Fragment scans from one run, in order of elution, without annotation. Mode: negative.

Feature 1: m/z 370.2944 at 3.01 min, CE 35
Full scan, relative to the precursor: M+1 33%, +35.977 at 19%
62.0596 [1000]
113.9327 [920]
344.1393 [853]
65.9255 [765]

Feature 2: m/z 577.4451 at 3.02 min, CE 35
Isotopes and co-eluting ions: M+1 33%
577.4455 [1000]
183.1380 [346]
263.1640 [185]
393.3012 [143]
219.1741 [126]
108.8979 [115]
457.6790 [112]
174.8767 [106]
107.8608 [105]
138.8563 [104]
481.1856 [104]
306.2845 [101]
467.8730 [101]
515.6754 [100]
113.1382 [91]

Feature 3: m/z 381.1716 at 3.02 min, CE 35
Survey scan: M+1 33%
381.1723 [1000]
116.9277 [385]
176.8995 [247]
116.0199 [187]
298.7777 [178]
177.0542 [161]

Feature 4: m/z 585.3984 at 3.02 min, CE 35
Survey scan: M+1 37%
281.2486 [1000]
81.0521 [607]
320.1700 [572]
197.1896 [550]
147.9749 [539]
101.0218 [538]
173.0701 [515]
137.9887 [507]
212.9769 [488]

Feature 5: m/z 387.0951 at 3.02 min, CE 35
245.9046 [1000]
205.0660 [948]
269.7838 [925]
116.8945 [901]
336.2943 [901]
354.8102 [816]

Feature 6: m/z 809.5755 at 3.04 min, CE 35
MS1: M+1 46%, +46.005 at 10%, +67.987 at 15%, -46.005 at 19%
125.0963 [1000]
187.0964 [958]
255.2310 [734]
158.9745 [568]
499.3617 [481]
376.4645 [447]
380.4206 [412]
691.7313 [371]
271.1630 [369]
629.5052 [365]
704.4761 [343]
408.9424 [334]
120.0449 [265]
91.9921 [158]

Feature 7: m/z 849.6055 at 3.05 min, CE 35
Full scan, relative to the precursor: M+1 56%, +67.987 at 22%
849.6044 [1000]
255.2314 [165]
281.2473 [114]
703.5534 [71]
238.0289 [64]
253.2149 [62]
532.5630 [61]
113.8714 [43]
121.8855 [42]

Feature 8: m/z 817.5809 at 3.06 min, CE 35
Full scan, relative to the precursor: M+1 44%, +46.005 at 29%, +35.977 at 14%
817.5789 [1000]
125.0964 [346]
281.2466 [262]
525.3774 [171]
553.3348 [125]
718.4346 [107]
187.0966 [106]
250.7464 [93]
198.1964 [93]
322.6649 [90]
152.9828 [86]
420.0226 [85]
157.9825 [82]
124.9750 [70]
136.9225 [60]
96.9936 [44]

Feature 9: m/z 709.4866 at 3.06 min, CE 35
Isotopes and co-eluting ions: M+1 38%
281.2492 [1000]
627.4641 [357]
279.2325 [335]
155.1078 [226]
289.1808 [222]
297.2437 [221]
543.7042 [206]
219.9925 [202]
509.7222 [202]
400.3119 [189]
325.3452 [188]
204.0975 [186]

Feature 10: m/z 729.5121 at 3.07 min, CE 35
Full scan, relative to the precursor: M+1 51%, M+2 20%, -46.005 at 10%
281.2492 [1000]
327.2185 [293]
295.2279 [147]
400.3285 [138]
268.1941 [126]

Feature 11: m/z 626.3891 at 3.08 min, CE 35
158.9739 [1000]
281.2474 [978]
267.1761 [834]
148.9586 [794]
155.8031 [770]

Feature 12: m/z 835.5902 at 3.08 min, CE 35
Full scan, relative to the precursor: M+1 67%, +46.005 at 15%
835.5907 [1000]
281.2472 [399]
817.5790 [240]
125.0963 [218]
255.2312 [170]
187.0964 [128]
525.3809 [122]
295.2262 [86]
615.2659 [85]
651.9296 [84]
734.3927 [83]
365.0996 [79]
678.4719 [79]
167.1073 [73]
407.3045 [68]
443.4226 [68]
379.3085 [67]
144.0366 [56]
144.1861 [56]
132.1443 [53]
110.9263 [41]

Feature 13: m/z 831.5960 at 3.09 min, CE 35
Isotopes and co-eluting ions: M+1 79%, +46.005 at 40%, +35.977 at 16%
831.5939 [1000]
197.1174 [158]
255.2316 [133]
295.2262 [117]
350.9554 [87]
797.6576 [85]
818.5955 [82]
829.7546 [81]
497.2875 [75]
235.0251 [64]
98.9714 [35]
92.0249 [34]

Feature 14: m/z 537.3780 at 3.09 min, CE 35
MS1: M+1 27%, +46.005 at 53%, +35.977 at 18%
72.9925 [1000]
537.3785 [696]
459.3245 [482]
359.0961 [374]
205.9202 [269]
74.9957 [248]
254.1853 [245]

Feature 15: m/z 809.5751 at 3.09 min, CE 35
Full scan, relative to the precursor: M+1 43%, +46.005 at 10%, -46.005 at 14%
809.5774 [1000]
255.2314 [473]
125.0963 [334]
791.5662 [236]
499.3623 [163]
800.6031 [144]
571.3433 [142]
732.0768 [138]
513.2753 [132]
187.0963 [127]
138.1317 [102]
132.1055 [101]
169.9712 [101]
131.8377 [79]

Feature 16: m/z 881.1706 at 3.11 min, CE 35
223.0270 [1000]
566.5408 [840]
851.9393 [774]
494.0762 [770]
542.5361 [769]
239.0585 [706]
581.6095 [697]
305.9358 [668]
616.0889 [664]
286.2284 [636]
181.0021 [572]
163.0518 [517]
179.9837 [515]
126.0178 [472]

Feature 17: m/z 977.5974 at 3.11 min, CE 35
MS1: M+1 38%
655.4194 [1000]
277.1791 [338]
713.3538 [200]
563.2259 [168]
873.1393 [167]
249.7526 [160]
402.2196 [155]
313.9180 [145]
238.1121 [137]
129.8897 [115]
119.0414 [99]
122.9582 [97]
108.9509 [93]

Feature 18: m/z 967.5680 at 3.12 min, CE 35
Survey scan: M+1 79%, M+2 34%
655.4193 [1000]
299.2836 [416]
778.9630 [407]
612.5655 [373]
273.8495 [368]
611.3698 [367]
453.5100 [366]
422.8608 [349]
160.0330 [337]
355.0541 [335]
145.1866 [308]
150.0984 [282]
163.1992 [273]
108.9858 [233]

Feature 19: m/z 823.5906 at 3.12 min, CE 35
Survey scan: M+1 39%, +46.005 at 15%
823.5898 [1000]
805.5804 [281]
255.2316 [245]
155.1072 [153]
271.2105 [101]
544.0027 [99]
379.6945 [93]
132.9397 [92]
158.9744 [80]
125.0963 [78]
198.1309 [77]
115.9201 [73]
100.9329 [71]
111.0808 [70]
127.0960 [65]
110.9953 [56]
96.1245 [49]
92.0558 [46]

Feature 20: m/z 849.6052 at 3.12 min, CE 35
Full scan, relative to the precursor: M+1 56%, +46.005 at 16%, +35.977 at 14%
849.6043 [1000]
831.5938 [216]
255.2313 [199]
281.2474 [175]
797.5820 [79]
504.2918 [70]
400.3623 [69]
520.5698 [66]
202.1837 [64]
125.0968 [59]
119.1528 [45]
117.1430 [41]
101.8941 [40]
96.9896 [33]

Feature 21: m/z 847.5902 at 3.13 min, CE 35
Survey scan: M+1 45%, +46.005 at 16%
847.5931 [1000]
255.2316 [454]
829.5815 [263]
281.2464 [196]
197.1175 [170]
553.3701 [148]
593.7316 [146]
523.1766 [145]
513.7524 [142]
744.1090 [135]
295.2286 [133]
445.5071 [132]
815.1764 [125]
344.8814 [122]
211.9821 [110]
194.8307 [107]
162.1699 [102]
114.9174 [77]
102.0018 [66]

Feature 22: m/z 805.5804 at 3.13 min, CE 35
805.5793 [1000]
627.5189 [404]
223.0271 [250]
165.0398 [163]
759.6169 [149]
281.2469 [146]
239.0584 [109]
255.2310 [100]
577.3739 [80]
263.8021 [73]
297.2421 [72]
111.0807 [70]
252.8033 [69]
115.9744 [58]
176.7835 [58]
153.9637 [56]
155.1066 [55]
145.8222 [53]
115.9199 [45]
106.0691 [42]
100.9328 [37]
101.9918 [36]

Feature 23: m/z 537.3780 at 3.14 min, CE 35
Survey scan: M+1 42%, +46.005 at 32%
459.3254 [1000]
537.3744 [367]
112.9849 [366]
72.9925 [303]
112.1010 [250]
217.1612 [246]
110.0788 [219]

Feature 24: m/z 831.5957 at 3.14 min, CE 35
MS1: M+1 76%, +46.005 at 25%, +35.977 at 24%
831.5945 [1000]
197.1170 [92]
255.2309 [69]
179.1065 [64]
553.3725 [56]
281.2481 [55]
791.9326 [54]
570.4419 [53]
503.8695 [49]
230.9532 [48]
143.0079 [39]
139.1139 [37]
104.0725 [27]

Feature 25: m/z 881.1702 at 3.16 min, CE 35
165.0397 [1000]
214.8284 [941]
411.8984 [911]
743.2076 [832]
415.4127 [785]
211.8683 [754]
138.8371 [696]
299.0250 [679]
114.9694 [678]
179.8764 [666]
98.9472 [468]
91.0212 [439]

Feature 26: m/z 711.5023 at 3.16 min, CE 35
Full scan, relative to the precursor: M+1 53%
281.2491 [1000]
647.3371 [513]
479.8091 [478]
81.8890 [447]
129.8607 [405]
95.9277 [398]
234.7782 [395]

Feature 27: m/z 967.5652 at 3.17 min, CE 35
655.4173 [1000]
368.2996 [688]
567.4723 [674]
496.7365 [661]
266.0598 [617]
208.8508 [586]
158.0405 [570]
168.0258 [542]
197.9335 [496]
129.8882 [428]
141.0615 [419]
104.0563 [383]
120.8918 [381]
109.1033 [379]
126.0231 [368]
96.9595 [349]

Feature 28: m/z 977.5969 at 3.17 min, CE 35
655.4200 [1000]
698.7740 [207]
403.4089 [194]
512.2902 [182]
491.8735 [173]
224.2234 [166]
249.9546 [155]

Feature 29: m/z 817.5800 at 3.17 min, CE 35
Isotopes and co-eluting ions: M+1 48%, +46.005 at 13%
817.5797 [1000]
125.0964 [282]
281.2469 [215]
187.0961 [146]
158.9744 [89]
553.3345 [88]
279.2310 [82]
190.1875 [57]
261.1326 [56]
332.9522 [53]
214.1429 [52]
163.8785 [44]
135.1539 [43]
100.9333 [43]
125.1670 [41]
122.0265 [39]
120.0842 [38]
120.0985 [38]
119.9467 [36]
121.9991 [35]
97.0375 [33]
114.0172 [32]

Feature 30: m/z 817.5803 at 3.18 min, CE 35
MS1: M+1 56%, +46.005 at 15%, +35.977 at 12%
281.2469 [1000]
125.0962 [398]
801.5894 [306]
293.2104 [298]
185.1172 [266]
253.2158 [224]
261.1322 [203]
430.9333 [198]
525.3768 [192]
541.3716 [189]
669.7827 [181]
446.8592 [174]
205.9236 [163]
349.1799 [161]
276.1241 [158]
187.0968 [154]
222.1845 [136]
139.1129 [120]
119.9331 [117]
131.0915 [113]
91.0684 [112]
116.1092 [98]

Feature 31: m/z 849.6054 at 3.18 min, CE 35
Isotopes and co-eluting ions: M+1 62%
849.6047 [1000]
831.5934 [126]
281.2465 [119]
255.2311 [72]
155.1072 [71]
314.7160 [68]
440.8436 [66]
355.7780 [63]
359.7809 [63]
197.1168 [63]
417.4997 [63]
526.6236 [62]
228.7565 [58]
481.0945 [57]
197.1596 [48]
113.0709 [36]

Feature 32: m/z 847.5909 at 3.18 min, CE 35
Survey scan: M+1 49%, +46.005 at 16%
847.5928 [1000]
255.2313 [381]
829.5821 [297]
293.2103 [138]
281.2475 [130]
197.1174 [111]
369.9564 [105]
171.0522 [94]
370.2754 [93]
151.1002 [90]
200.9810 [84]
295.2253 [83]
100.9331 [64]
129.8316 [62]

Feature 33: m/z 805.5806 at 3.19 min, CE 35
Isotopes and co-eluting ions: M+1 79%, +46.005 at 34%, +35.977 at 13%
805.5800 [1000]
627.5184 [512]
759.6160 [217]
255.2317 [170]
281.2466 [159]
463.9492 [90]
649.9180 [79]
514.7136 [78]
158.9746 [76]
165.0397 [74]
444.0854 [70]
424.4062 [70]
164.9370 [69]
194.9820 [67]
272.7057 [67]
172.8782 [65]
174.9158 [64]
377.1957 [61]
203.1944 [59]
119.9964 [51]
100.9331 [51]
121.1467 [51]

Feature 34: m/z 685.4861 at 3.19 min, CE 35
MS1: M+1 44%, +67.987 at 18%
253.2159 [1000]
255.2317 [665]
507.3184 [555]
112.9848 [361]
514.8377 [317]
295.7765 [308]
455.9378 [295]
100.9327 [272]

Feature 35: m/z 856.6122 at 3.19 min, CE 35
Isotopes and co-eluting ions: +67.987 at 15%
197.1169 [1000]
281.2473 [998]
255.2321 [756]
635.3256 [612]
305.2614 [607]
786.9901 [564]
171.1020 [500]
819.5936 [480]
173.1443 [437]
155.9310 [428]
126.1690 [376]

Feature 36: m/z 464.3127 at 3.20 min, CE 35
464.3126 [1000]
191.9451 [339]
196.0369 [292]
229.9092 [235]
320.1218 [234]
273.1364 [213]
217.0239 [212]

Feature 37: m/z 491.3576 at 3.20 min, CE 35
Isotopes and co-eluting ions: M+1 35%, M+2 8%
173.4025 [1000]
173.4119 [483]
89.0240 [282]
107.7139 [204]
448.4689 [172]
249.4107 [170]
84.1610 [166]
278.2226 [163]
105.4988 [162]
102.4958 [160]
306.4829 [158]
203.6135 [153]

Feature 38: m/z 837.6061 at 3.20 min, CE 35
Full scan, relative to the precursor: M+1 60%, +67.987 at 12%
837.6052 [1000]
125.0963 [130]
281.2466 [105]
187.0964 [87]
311.2192 [58]
819.5911 [51]
574.2640 [47]
449.2505 [42]
180.7829 [42]
239.1872 [41]
280.3106 [41]
584.6440 [41]
155.8698 [38]
193.0771 [36]
180.0770 [33]
128.0603 [33]

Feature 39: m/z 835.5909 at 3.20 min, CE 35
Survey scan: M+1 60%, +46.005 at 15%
835.5924 [1000]
281.2468 [205]
817.5812 [141]
125.0964 [125]
255.2320 [120]
833.1290 [77]
541.3748 [77]
293.2109 [72]
327.2159 [62]
185.1169 [62]
167.1065 [58]
317.2985 [55]
146.9437 [55]
330.3232 [54]
405.2411 [53]
321.0550 [53]
531.6216 [51]
198.1372 [50]
100.9330 [50]
116.0452 [44]
97.0652 [35]

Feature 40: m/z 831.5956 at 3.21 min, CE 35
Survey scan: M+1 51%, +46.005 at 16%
831.5948 [1000]
255.2317 [170]
197.1170 [90]
265.0833 [61]
577.4023 [54]
645.8019 [54]
218.9042 [51]
246.0007 [51]
322.0987 [50]
163.1125 [44]
117.0182 [34]

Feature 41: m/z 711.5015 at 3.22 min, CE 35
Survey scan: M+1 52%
281.2493 [1000]
279.2323 [424]
647.3414 [377]
94.0586 [351]
120.1515 [338]
508.9775 [337]
210.9896 [314]
429.4398 [312]
136.8917 [311]
406.7783 [303]
262.0824 [291]
520.8315 [289]

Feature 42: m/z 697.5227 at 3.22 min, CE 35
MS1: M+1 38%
480.2925 [1000]
182.0763 [971]
85.1207 [951]
124.8654 [937]
268.0547 [896]

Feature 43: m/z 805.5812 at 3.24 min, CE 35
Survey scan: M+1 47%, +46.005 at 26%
805.5796 [1000]
627.5190 [342]
759.6157 [209]
281.2479 [97]
255.2310 [79]
171.9837 [73]
531.5554 [71]
155.1068 [69]
240.0546 [66]
100.9330 [64]
158.9747 [62]
308.8061 [61]
199.0971 [58]
180.9660 [58]
149.9476 [50]
94.0506 [49]
122.9581 [46]
122.9633 [38]

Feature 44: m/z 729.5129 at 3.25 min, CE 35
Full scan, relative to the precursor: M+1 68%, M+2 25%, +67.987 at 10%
281.2491 [1000]
84.9902 [153]
178.9713 [151]
327.2186 [130]
172.2247 [126]
581.8401 [126]
134.8467 [126]
94.0867 [119]
452.8361 [119]
681.0785 [117]

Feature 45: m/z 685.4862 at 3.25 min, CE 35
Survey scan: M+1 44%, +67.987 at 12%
255.2317 [1000]
507.3185 [734]
253.2151 [501]
670.7615 [351]
639.4168 [337]
90.0829 [325]
127.9862 [322]
677.3929 [317]
270.3038 [314]
102.0797 [293]
84.9677 [284]

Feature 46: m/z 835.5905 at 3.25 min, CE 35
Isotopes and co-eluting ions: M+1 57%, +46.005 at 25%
835.5944 [1000]
817.5810 [285]
281.2468 [254]
125.0963 [157]
255.2315 [147]
293.2099 [102]
246.1577 [92]
497.8415 [78]
319.7495 [74]
260.9966 [67]
150.0946 [57]

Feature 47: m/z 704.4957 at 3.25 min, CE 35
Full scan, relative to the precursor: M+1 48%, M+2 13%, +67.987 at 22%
255.2336 [1000]
580.8665 [932]
234.0061 [931]
290.7237 [874]
546.1833 [855]
167.9117 [827]
397.7354 [789]

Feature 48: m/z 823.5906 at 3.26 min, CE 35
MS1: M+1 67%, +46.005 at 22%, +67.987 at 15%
823.5946 [1000]
805.5796 [635]
255.2316 [464]
158.9745 [307]
112.9850 [167]
155.1066 [142]
595.5382 [135]
729.0566 [134]
338.0306 [130]
484.6652 [130]
100.9330 [126]
709.9587 [125]
590.3831 [122]
648.3361 [121]
220.2377 [110]
204.8671 [108]
121.9087 [82]
135.0756 [81]
92.8826 [68]

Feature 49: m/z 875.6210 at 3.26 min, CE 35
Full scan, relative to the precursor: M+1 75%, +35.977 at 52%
875.6199 [1000]
281.2465 [334]
295.2271 [180]
317.8421 [120]
223.8242 [106]
309.7172 [105]
292.3078 [103]
288.8638 [99]
229.9270 [99]
125.0971 [91]
136.0946 [78]
114.1173 [59]

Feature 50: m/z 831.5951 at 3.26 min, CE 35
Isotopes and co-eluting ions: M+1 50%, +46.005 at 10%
831.5948 [1000]
255.2315 [129]
648.8367 [61]
647.1155 [56]
714.4856 [53]
815.7328 [51]
155.1073 [50]
352.6568 [47]
529.6151 [44]
240.8637 [42]
179.1059 [42]
209.0160 [40]
234.9668 [39]
173.1146 [35]
136.0870 [33]
149.0161 [32]
109.1345 [30]
115.8475 [29]

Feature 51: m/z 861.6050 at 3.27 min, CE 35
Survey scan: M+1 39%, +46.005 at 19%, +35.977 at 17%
861.6068 [1000]
843.5958 [516]
281.2469 [514]
167.1067 [233]
293.2119 [221]
375.1093 [209]
255.2321 [190]
264.9255 [183]
793.5699 [177]
171.7899 [170]
345.6609 [167]
175.9025 [164]
357.7269 [156]
185.1170 [143]
144.9348 [130]
135.8639 [114]
106.8629 [114]
104.1206 [110]
102.9984 [105]
105.0092 [102]
105.9076 [87]

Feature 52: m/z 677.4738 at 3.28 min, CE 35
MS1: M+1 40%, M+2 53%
471.2655 [1000]
101.8834 [191]
130.8965 [185]
212.8379 [178]
409.3101 [170]
623.9299 [165]

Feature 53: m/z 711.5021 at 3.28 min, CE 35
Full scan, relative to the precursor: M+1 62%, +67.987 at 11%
281.2491 [1000]
279.2324 [347]
434.8146 [274]
180.0593 [256]
515.1974 [218]
255.2330 [217]
116.9051 [209]
242.2060 [193]
121.0097 [190]
125.1541 [181]

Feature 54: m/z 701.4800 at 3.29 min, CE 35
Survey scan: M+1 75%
255.2335 [1000]
686.5134 [200]
414.2841 [185]
487.5270 [179]
146.1321 [176]
169.0274 [172]
253.1931 [167]
183.0885 [163]
600.5516 [163]
458.4383 [151]

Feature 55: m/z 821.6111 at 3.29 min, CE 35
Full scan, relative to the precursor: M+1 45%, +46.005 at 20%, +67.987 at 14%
821.6113 [1000]
125.0964 [161]
281.2472 [135]
297.2423 [114]
313.2374 [75]
541.3732 [75]
557.3684 [74]
187.0968 [68]
261.1334 [66]
169.1224 [61]
525.3771 [59]
255.2319 [50]
158.9743 [41]
406.4243 [37]
640.9644 [33]
606.6496 [32]
253.2152 [32]
170.1129 [28]
100.9329 [27]
125.1008 [23]
101.9184 [19]
102.0472 [17]

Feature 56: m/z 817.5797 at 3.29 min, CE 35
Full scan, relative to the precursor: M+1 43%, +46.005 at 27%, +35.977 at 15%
817.5790 [1000]
158.9745 [299]
125.0965 [152]
187.0965 [111]
281.2476 [109]
100.9329 [107]
386.7373 [106]
293.2098 [101]
447.3739 [97]
432.8447 [94]
729.0518 [94]
698.5906 [92]
186.9998 [91]
512.7872 [85]
491.1711 [84]
442.7032 [82]
314.8760 [79]
143.0974 [70]
188.8371 [70]
106.8833 [44]

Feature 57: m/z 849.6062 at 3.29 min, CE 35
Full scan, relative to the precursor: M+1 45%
849.6071 [1000]
831.5979 [302]
281.2468 [208]
255.2323 [203]
295.2271 [186]
155.1071 [116]
112.9848 [90]
808.9466 [87]
695.1097 [80]
552.9531 [74]
197.1169 [74]
181.1220 [72]
666.9240 [71]
509.2169 [67]
195.0581 [66]
259.8533 [65]
298.3240 [62]
291.1416 [61]
267.3000 [59]
171.1014 [56]
195.9656 [54]
107.9640 [51]

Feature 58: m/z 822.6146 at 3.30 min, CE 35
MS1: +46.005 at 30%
822.6124 [1000]
125.0963 [153]
281.2471 [106]
416.2378 [91]
689.0049 [87]
255.2308 [85]
485.8086 [81]
352.1171 [78]
311.3803 [78]
644.9099 [77]
291.1504 [74]
325.6912 [70]
110.1424 [44]
103.9804 [43]

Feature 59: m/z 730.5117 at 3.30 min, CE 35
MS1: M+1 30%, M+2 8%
684.4362 [1000]
594.3851 [675]
552.3390 [641]
462.2875 [486]
281.2494 [407]
282.2524 [393]
158.9755 [190]
100.9336 [170]
115.9206 [160]
375.2400 [135]
384.8421 [115]

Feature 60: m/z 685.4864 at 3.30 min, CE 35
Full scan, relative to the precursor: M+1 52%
255.2311 [1000]
507.3178 [371]
639.4193 [330]
253.2149 [254]
645.4911 [230]
580.2206 [216]
316.0631 [206]
401.1729 [205]
487.4814 [203]
112.9850 [200]
186.2301 [197]
99.9675 [195]
320.7708 [194]
419.8823 [191]
637.8902 [189]
378.2524 [182]

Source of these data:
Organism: Homo sapiens
MS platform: Obitrap ID-X Tribrid
Study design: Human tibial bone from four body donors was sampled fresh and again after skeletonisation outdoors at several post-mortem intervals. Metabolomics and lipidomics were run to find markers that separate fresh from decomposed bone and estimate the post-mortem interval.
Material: tibial bone
Decomposition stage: Fresh
Clinical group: deceased body donor
Time: 2-10 days (fresh, pre-placement)
Method: HILIC, negative ESI, metabolomics
Data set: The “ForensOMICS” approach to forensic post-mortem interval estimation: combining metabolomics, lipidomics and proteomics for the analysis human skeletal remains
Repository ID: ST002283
